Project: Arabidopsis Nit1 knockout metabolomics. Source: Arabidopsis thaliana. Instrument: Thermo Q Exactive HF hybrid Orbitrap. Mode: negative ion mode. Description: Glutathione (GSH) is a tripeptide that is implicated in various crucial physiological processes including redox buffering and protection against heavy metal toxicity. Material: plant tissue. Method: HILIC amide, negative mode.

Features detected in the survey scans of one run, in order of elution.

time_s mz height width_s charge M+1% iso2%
517 165.000 4.0e5 4 - - -
517 165.078 4.0e5 5 - - -
517 189.087 2.8e5 3 - - -
517 285.082 4.1e6 3 1 11 -
517 473.163 2.5e6 3 1 21 -
517 186.051 2.1e6 2 - - -
517 100.932 1.4e6 3 - - -
517 130.633 1.2e6 2 - - -
517 131.458 1.1e6 2 - - -
517 167.044 8.5e5 4 - - -
517 132.897 8.3e5 3 - - -
517 129.231 7.9e5 3 - - -
517 71.024 7.2e5 2 - - -
517 132.985 6.4e5 12 - - -
517 168.970 6.4e5 2 - - -
517 96.008 5.7e5 2 - - -
517 194.041 5.4e5 3 - - -
517 248.023 4.5e5 3 - - -
517 111.008 4.4e5 17 - - -
517 115.920 4.4e5 2 - - -
517 415.085 4.4e5 3 - - -
517 116.006 4.4e5 6 - - -
517 271.974 4.0e5 4 - - -
517 143.045 3.8e5 2 - - -
518 300.081 1.6e6 2 - - -
518 277.104 8.7e5 5 - - -
518 404.105 6.3e5 2 - - -
518 175.060 5.3e5 8 - - -
518 148.032 4.9e5 5 - - -
518 336.094 4.7e5 2 - - -
518 86.023 3.0e5 3 - - -
518 292.068 4.6e6 3 - - -
518 150.022 1.7e6 3 - - -
518 101.023 1.1e6 15 - - -
518 161.056 9.3e5 3 - - -
518 194.012 8.3e5 3 - - -
518 381.131 3.0e5 2 - - -
519 151.076 7.9e5 3 - - -
519 151.068 2.7e5 2 - - -
519 287.034 2.9e6 2 1 15 -
519 108.011 1.1e6 4 - - -
519 143.914 7.5e5 3 - - -
519 148.224 7.4e5 3 - - -
519 105.074 6.9e5 2 - - -
519 337.064 6.8e5 4 - - -
519 344.082 6.0e5 2 - - -
519 269.024 5.8e5 2 - - -
519 598.095 4.4e5 2 - - -
519 249.073 3.6e5 2 - - -
519 251.041 3.7e6 14 1 10 4
519 221.066 3.4e6 12 1 14 -
519 147.042 3.3e6 2 - - -
519 488.163 2.8e6 3 1 21 -
519 129.018 2.0e6 7 - - -
519 182.996 1.4e6 8 - - -
519 215.032 1.3e6 4 - - -
519 148.057 1.0e6 2 - - -
519 283.049 1.0e6 6 - - -
519 265.057 1.0e6 8 - - -
519 150.067 9.7e5 3 - - -
519 87.007 9.6e5 11 - - -
519 209.012 9.2e5 10 - - -
519 194.049 9.1e5 6 - - -
519 301.020 8.1e5 5 - - -
519 143.911 7.5e5 3 - - -
519 353.037 6.8e5 3 - - -
519 319.031 5.6e5 7 - - -
519 183.970 5.5e5 3 - - -
519 383.115 4.8e5 3 - - -
519 228.051 4.7e5 2 - - -
519 216.099 4.2e5 1 - - -
519 416.141 4.1e5 2 - - -
519 244.023 3.8e5 3 - - -
519 307.041 2.8e5 3 - - -
520 331.055 1.7e6 3 - - -
520 175.024 1.1e6 7 - - -
520 146.532 9.3e5 3 - - -
520 145.561 9.2e5 2 - - -
520 320.099 7.1e5 3 - - -
520 245.971 6.3e5 4 - - -
520 103.002 5.5e5 5 - - -
520 85.028 4.0e5 10 - - -
520 173.056 2.2e6 3 - - -
521 180.980 2.0e6 3 - - -
521 321.142 1.1e6 3 - - -
521 316.067 1.1e6 2 - - -
521 280.104 7.7e5 3 - - -
521 325.114 6.9e5 3 - - -
521 237.019 5.8e5 5 - - -
521 114.055 4.7e5 3 - - -
521 218.067 4.6e5 4 - - -
521 311.099 4.5e5 5 - - -
521 198.051 4.2e5 2 - - -
521 99.008 3.6e5 7 - - -
521 232.046 3.3e5 3 - - -
521 219.051 2.9e5 8 - - -
521 116.034 2.7e5 4 - - -
521 179.996 2.7e5 2 - - -
521 233.030 2.6e5 8 - - -
522 343.124 9.5e5 3 - - -
522 217.083 3.2e5 3 - - -
522 115.003 3.9e6 6 - - -
522 278.052 1.0e6 4 - - -
522 371.166 7.9e5 2 - - -
522 263.060 6.3e5 8 - - -
522 175.085 3.1e5 3 - - -
522 272.066 2.8e5 3 - - -
523 237.084 2.3e6 3 1 7 -
523 248.078 1.1e6 3 - - -
523 104.034 9.8e5 5 - - -
523 516.205 9.8e5 3 1 16 -
523 242.052 9.7e5 4 - - -
523 259.066 7.0e5 3 - - -
523 96.044 4.1e5 6 - - -
524 389.145 5.1e5 3 - - -
525 147.029 2.5e6 4 - - -
525 556.165 1.1e6 3 1 17 -
525 299.026 5.1e5 3 - - -
525 429.105 3.6e5 2 - - -
525 507.157 2.8e5 3 - - -
525 477.113 5.6e5 3 1 14 -
527 133.042 3.3e5 4 - - -
527 231.023 4.6e5 10 - - -
528 219.098 1.3e6 3 1 11 -
528 114.018 1.1e6 2 - - -
528 119.034 9.2e5 5 - - -
528 416.142 3.1e5 3 - - -
528 483.105 4.0e6 2 1 19 13
528 163.060 4.0e6 6 - - -
528 193.035 2.7e6 4 1 5 -
528 113.034 2.4e6 2 1 4 2
528 267.072 2.0e6 3 1 12 -
528 101.023 2.0e6 5 1 4 -
528 91.002 1.9e6 4 - - -
528 158.045 1.5e6 5 1 5 -
528 401.142 1.2e6 3 1 18 -
528 341.109 9.8e5 3 1 13 -
528 435.136 9.0e5 3 1 14 -
528 118.050 8.6e5 4 - - -
528 112.985 8.0e5 3 - - -
528 113.023 7.0e5 3 - - -
528 251.077 5.5e5 3 - - -
528 75.007 5.3e5 6 - - -
528 415.158 4.8e5 3 - - -
528 305.065 4.1e5 3 - - -
528 117.018 3.3e5 4 - - -
528 319.115 3.3e5 2 - - -
528 377.086 3.2e5 3 - - -
528 278.088 3.0e5 5 - - -
528 419.141 2.8e5 3 - - -
528 403.110 2.6e5 4 - - -
528 382.110 2.6e5 5 - - -
529 404.105 4.1e6 6 - - -
529 387.115 2.7e6 5 1 15 3
529 89.023 2.4e6 3 1 5 -
529 115.002 1.6e6 4 - - -
529 129.018 1.6e6 5 1 7 9
529 188.056 1.2e6 6 1 8 -
529 105.018 8.0e5 6 - - -
529 127.050 4.5e5 4 - - -
529 473.163 4.3e5 3 1 17 -
529 154.998 3.6e5 6 - - -
529 85.028 2.8e5 4 - - -
529 143.034 2.6e5 4 - - -
529 194.049 2.6e5 4 - - -
529 112.984 7.7e5 9 - - -
530 171.006 2.5e6 4 1 3 -
530 100.039 6.8e5 2 - - -
531 224.077 1.5e6 4 1 7 -
531 160.061 4.8e5 4 - - -
531 201.135 2.2e6 3 1 10 -
531 239.077 1.8e6 10 1 10 -
531 405.108 5.7e5 6 - - -
531 118.050 5.5e5 2 - - -
531 216.023 4.2e5 7 - - -
531 165.002 4.1e5 4 - - -
531 175.072 3.7e5 2 - - -
532 255.106 3.4e6 7 1 5 -
532 146.965 2.1e6 6 - - -
532 91.002 1.8e6 3 - - -
532 115.002 1.3e6 2 - - -
532 228.036 8.3e5 6 - - -
532 250.018 8.0e5 5 1 4 -
532 217.991 7.1e5 7 1 7 -
532 224.068 6.9e5 3 1 9 -
532 212.041 6.3e5 3 - - -
532 358.158 6.2e5 6 1 10 -
532 165.079 4.5e5 3 - - -
532 342.163 3.1e5 3 - - -
532 137.035 2.7e5 3 - - -
532 291.047 8.1e5 4 1 8 -
533 346.056 2.2e6 4 1 9 -
533 234.023 2.9e5 5 - - -
534 317.055 2.3e6 3 1 12 5
535 406.121 2.5e6 2 1 15 4
535 299.100 1.3e6 3 1 10 -
535 164.056 6.9e5 3 1 6 -
535 509.173 3.7e5 2 1 40 -
535 254.015 3.6e5 4 1 5 -
535 100.932 2.9e5 11 - - -
535 167.996 2.6e5 3 - - -
535 343.125 5.6e5 3 1 12 -
535 389.131 3.4e5 3 1 20 -
535 477.147 2.7e5 3 1 19 -
536 243.018 1.9e6 3 1 6 4
536 217.083 1.3e6 2 1 9 -
537 115.003 2.3e6 8 - - -
537 168.980 8.4e5 7 - - -
537 469.089 5.5e5 2 1 19 -
537 328.059 4.2e5 3 1 13 -
537 76.519 2.8e5 2 - - -
537 231.931 1.2e6 14 - - -
537 78.958 8.0e5 2 - - -
537 330.068 5.2e5 2 1 4 -
537 474.059 5.0e5 3 1 11 -
537 104.034 4.2e5 19 - - -
537 613.161 3.6e5 2 - - -
537 187.941 3.4e5 14 - - -
537 132.986 2.7e5 6 - - -
537 635.143 2.6e5 2 - - -
538 166.974 3.1e6 5 1 4 -
538 249.055 2.9e5 3 - - -
539 323.029 9.9e5 4 1 12 -
539 370.110 4.0e5 7 1 12 -
541 485.164 3.9e6 2 1 21 4
541 224.067 1.5e6 3 1 11 -
541 113.034 8.6e5 3 - - -
541 410.061 7.7e5 3 1 14 -
541 264.060 4.7e5 4 1 14 -
541 438.137 3.3e5 4 1 18 -
541 60.519 3.3e5 3 - - -
541 243.075 2.6e5 3 - - -
541 507.145 6.6e5 3 1 22 -
542 128.034 2.1e6 9 - - -
542 276.073 4.1e5 4 - - -
542 164.056 3.7e5 3 - - -
543 129.018 4.1e5 5 - - -
544 391.110 4.3e5 3 1 13 -
544 305.045 3.2e6 9 1 11 -
544 251.041 2.4e6 11 1 8 3
544 275.041 1.1e6 4 1 8 -
544 232.046 8.7e5 6 - - -
544 385.045 7.2e5 3 - - -
544 87.007 7.1e5 4 - - -
544 177.040 6.8e5 4 - - -
544 203.067 6.5e5 7 - - -
544 238.065 6.4e5 4 - - -
544 415.055 5.8e5 2 - - -
544 89.023 5.4e5 10 - - -
544 301.020 4.9e5 3 - - -
544 241.046 4.9e5 7 - - -
544 131.045 4.6e5 5 - - -
544 217.083 4.3e5 4 - - -
544 105.018 4.3e5 7 - - -
544 111.008 4.2e5 4 - - -
544 311.099 4.1e5 4 - - -
544 335.026 4.1e5 5 - - -
544 353.037 3.7e5 10 - - -
544 373.045 2.6e5 2 - - -
545 307.115 2.7e6 5 1 14 2
545 147.029 2.0e6 6 1 7 -
545 287.050 2.0e6 4 1 8 -
545 71.012 7.8e5 4 - - -
545 75.007 7.2e5 4 - - -
545 303.024 6.1e5 3 - - -
545 163.024 5.8e5 11 - - -
545 202.035 4.7e5 4 - - -
545 319.031 4.7e5 5 - - -
545 278.052 4.4e5 4 - - -
545 290.069 4.2e5 4 - - -
545 235.046 4.1e5 12 - - -
545 220.046 3.4e5 5 - - -
545 85.028 3.3e5 4 - - -
545 161.056 3.1e5 4 - - -
545 131.034 2.6e5 4 - - -
545 115.003 4.8e6 4 1 4 -
545 91.002 1.7e6 3 - - -
545 114.018 1.5e6 4 - - -
545 91.058 1.3e6 3 - - -
545 134.042 1.2e6 4 - - -
546 293.099 7.5e5 4 1 19 -
546 271.050 6.6e5 4 - - -
546 223.046 3.4e5 4 - - -
546 128.034 1.9e6 2 - - -
546 218.013 6.4e5 3 - - -
546 217.008 5.2e5 3 - - -
546 209.030 5.1e5 5 - - -
546 315.097 5.1e5 3 - - -
546 100.932 3.8e5 6 - - -
546 118.997 3.3e5 5 - - -
546 195.102 3.3e5 1 - - -
546 88.987 3.1e5 5 - - -
547 91.002 2.0e6 3 - - -
547 173.129 3.5e5 4 - - -
547 245.054 2.9e5 2 - - -
547 165.000 2.8e5 6 - - -
547 225.004 2.6e5 12 - - -
547 131.081 3.2e5 3 - - -
548 203.019 4.7e6 2 - - -
548 168.042 2.7e6 4 - - -
548 230.007 1.1e6 3 - - -
548 262.057 4.4e5 2 - - -
548 387.057 2.6e5 2 - - -
548 250.093 5.3e5 3 - - -
548 272.992 3.6e5 3 - - -
548 280.036 1.8e6 5 - - -
548 140.011 5.0e5 12 - - -
548 439.086 4.3e5 2 - - -
549 233.151 1.5e6 3 - - -
549 378.013 5.7e5 5 - - -
549 573.967 3.9e5 9 - - -
549 405.092 3.9e5 4 - - -
549 285.122 5.5e5 3 - - -
549 481.076 3.8e5 3 - - -
549 297.083 3.7e5 3 - - -
550 390.901 1.4e6 7 - - -
550 142.974 9.8e5 5 - - -
550 73.231 2.8e5 6 - - -
550 128.034 2.2e6 4 - - -
550 158.924 1.8e6 4 - - -
550 475.990 9.6e5 9 - - -
550 274.105 4.1e5 2 - - -
550 488.877 3.0e5 5 - - -
551 97.973 3.9e5 7 - - -
551 414.846 3.8e5 4 - - -
551 512.823 2.8e5 4 - - -
551 182.012 1.2e6 3 - - -
552 172.061 2.0e6 3 1 9 -
552 176.926 1.5e6 3 - - -
552 194.938 1.1e6 6 - - -
552 194.998 7.4e5 6 - - -
552 176.980 4.2e5 4 - - -
552 216.928 5.4e5 9 - - -
552 513.123 5.2e5 2 - - -
552 391.076 4.8e5 9 - - -
552 164.956 3.5e5 8 - - -
552 254.070 3.1e5 3 - - -
552 461.152 2.9e5 2 - - -
552 213.078 3.4e5 13 - - -
553 91.002 1.8e6 7 - - -
554 473.151 1.7e6 2 1 18 -
554 301.020 6.5e5 10 - - -
554 571.129 6.2e5 2 1 10 -
554 174.937 4.3e5 3 - - -
554 314.906 1.0e6 9 - - -
554 159.113 2.7e5 3 - - -
555 412.883 7.7e5 9 - - -
555 601.140 4.4e5 3 1 16 -
556 196.894 6.4e5 7 - - -
556 261.073 2.8e5 3 - - -
556 308.099 6.4e5 9 1 12 -
556 293.028 2.9e5 5 - - -
556 406.076 2.9e5 5 - - -
557 159.964 6.3e5 10 - - -
557 263.017 4.0e5 11 - - -
557 75.007 2.7e5 5 - - -
557 147.029 6.3e5 3 - - -
557 553.967 3.1e5 4 - - -
558 455.990 4.6e5 4 1 6 -
558 293.045 2.2e6 3 1 10 5
558 252.039 2.0e6 4 1 6 -
558 91.002 1.8e6 4 - - -
558 96.985 3.1e5 2 - - -
558 148.043 2.7e5 3 - - -
558 88.987 2.7e5 8 - - -
558 217.057 2.6e5 2 - - -
559 115.002 2.0e6 4 1 4 -
559 149.045 1.4e6 4 - - -
559 203.067 1.4e6 2 1 9 -
559 301.044 4.2e5 2 - - -
559 185.056 3.7e5 3 - - -
559 135.017 2.7e5 5 - - -
559 128.034 2.2e6 4 - - -
559 300.049 8.0e5 6 1 9 -
559 275.089 5.8e5 2 - - -
559 209.030 4.8e5 6 - - -
559 232.046 3.1e5 7 - - -
559 369.085 2.8e5 5 - - -
560 398.026 3.7e5 6 - - -
561 231.931 5.7e5 6 - - -
561 235.046 3.3e5 8 - - -
561 412.883 2.7e5 2 - - -
561 439.086 2.8e6 2 - - -
561 276.988 5.0e5 2 - - -
561 154.974 4.2e5 1 - - -
562 387.115 3.6e6 3 1 18 4
562 507.157 6.8e5 2 - - -
562 496.179 3.2e6 2 1 23 -
562 341.109 2.3e6 3 1 14 -
562 474.147 3.4e5 2 - - -
562 155.059 5.3e5 2 - - -
562 232.167 3.4e5 2 - - -
562 278.172 3.1e5 2 - - -
563 179.055 2.5e6 6 1 8 -
563 515.221 1.7e6 2 1 16 -
563 619.306 1.2e6 6 - - -
563 135.048 1.0e6 14 - - -
563 187.083 8.1e5 2 - - -
563 105.018 8.1e5 6 - - -
563 328.174 7.6e5 2 - - -
